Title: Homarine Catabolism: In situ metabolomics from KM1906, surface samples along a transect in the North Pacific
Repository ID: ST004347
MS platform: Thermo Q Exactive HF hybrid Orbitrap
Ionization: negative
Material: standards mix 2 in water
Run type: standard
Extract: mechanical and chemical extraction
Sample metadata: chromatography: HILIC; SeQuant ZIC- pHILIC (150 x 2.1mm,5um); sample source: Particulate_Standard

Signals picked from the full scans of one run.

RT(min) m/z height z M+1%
3.79 107.035 3.9e5 - -
3.79 91.029 2.8e5 - -
3.79 92.024 1.8e5 - -
3.79 82.029 1.6e5 - -
3.79 68.013 1.6e5 - -
3.79 361.939 1.5e5 - -
3.79 65.997 1.5e5 - -
3.79 148.112 1.1e5 - -
3.81 212.236 7.9e4 - -
3.82 61.001 2.4e5 - -
3.84 168.049 1.0e5 - -
3.84 208.921 6.4e4 - -
3.86 240.982 3.4e5 - -
3.86 109.995 2.1e5 - -
3.86 81.952 1.2e5 - -
3.87 152.038 2.9e5 - -
3.87 249.976 1.8e5 - -
3.87 464.912 1.6e5 - -
3.89 111.000 1.6e5 - -
3.89 148.988 1.0e5 - -
3.89 339.904 8.7e4 - -
3.89 283.630 6.2e4 - -
3.89 124.003 4.9e4 - -
3.90 114.935 2.9e5 - -
3.90 284.958 1.8e5 - -
3.90 404.946 1.1e5 - -
3.92 61.001 3.0e5 - -
3.92 386.936 1.2e5 - -
3.92 227.057 7.6e4 - -
3.93 283.961 1.9e5 - -
3.93 320.084 1.1e5 - -
3.95 63.961 6.0e4 - -
3.95 72.008 5.9e4 - -
3.96 238.127 6.3e4 - -
3.98 362.936 1.1e5 - -
3.98 87.008 7.3e4 - -
4.00 100.039 5.8e4 - -
4.01 185.154 5.7e4 - -
4.03 172.040 2.1e5 - -
4.03 194.939 6.3e4 - -
4.03 253.217 5.6e4 - -
4.04 292.192 8.0e4 - -
4.06 107.035 3.3e5 - -
4.06 132.056 1.7e5 - -
4.06 94.029 7.7e4 - -
4.06 171.066 7.6e4 - -
4.06 114.018 7.4e4 - -
4.07 116.049 1.3e5 - -
4.07 235.953 8.6e4 - -
4.07 151.039 8.4e4 - -
4.07 173.957 8.1e4 - -
4.09 123.935 5.3e4 - -
4.11 114.935 2.7e5 - -
4.11 438.916 1.0e5 - -
4.11 187.061 9.1e4 - -
4.11 265.157 7.9e4 - -
4.12 437.086 6.7e4 - -
4.12 123.958 4.8e4 - -
4.14 168.049 9.7e4 - -
4.15 376.093 7.7e4 - -
4.15 283.630 5.8e4 - -
4.17 144.044 9.7e4 - -
4.18 238.127 7.8e4 - -
4.18 445.642 6.3e4 - -
4.20 378.847 2.8e5 - -
4.20 131.070 2.0e5 - -
4.20 190.050 1.0e5 - -
4.20 336.899 8.5e4 - -
4.20 126.877 7.2e4 - -
4.21 194.939 7.0e4 - -
4.21 438.807 6.7e4 - -
4.21 312.172 6.4e4 - -
4.23 380.714 1.4e5 - -
4.23 217.835 1.4e5 - -
4.23 253.217 8.3e4 - -
4.23 141.937 5.7e4 - -
4.25 226.830 3.7e5 - -
4.25 498.836 1.8e5 - -
4.25 276.799 1.7e5 - -
4.25 269.248 1.4e5 - -
4.25 169.097 1.1e5 - -
4.25 368.933 1.1e5 - -
4.25 444.643 8.6e4 - -
4.25 215.009 7.2e4 - -
4.26 114.935 2.7e5 - -
4.26 299.875 2.6e5 - -
4.28 327.906 2.4e5 - -
4.28 61.017 1.7e5 - -
4.28 443.643 1.3e5 - -
4.28 248.080 8.2e4 - -
4.29 312.870 2.8e5 - -
4.29 157.011 1.2e5 - -
4.29 228.069 1.1e5 - -
4.29 364.902 9.4e4 - -
4.29 126.931 8.6e4 - -
4.29 124.006 6.1e4 - -
4.31 318.737 2.0e5 - -
4.31 88.039 7.1e4 - -
4.31 158.016 5.1e4 - -
4.31 93.017 4.6e4 - -
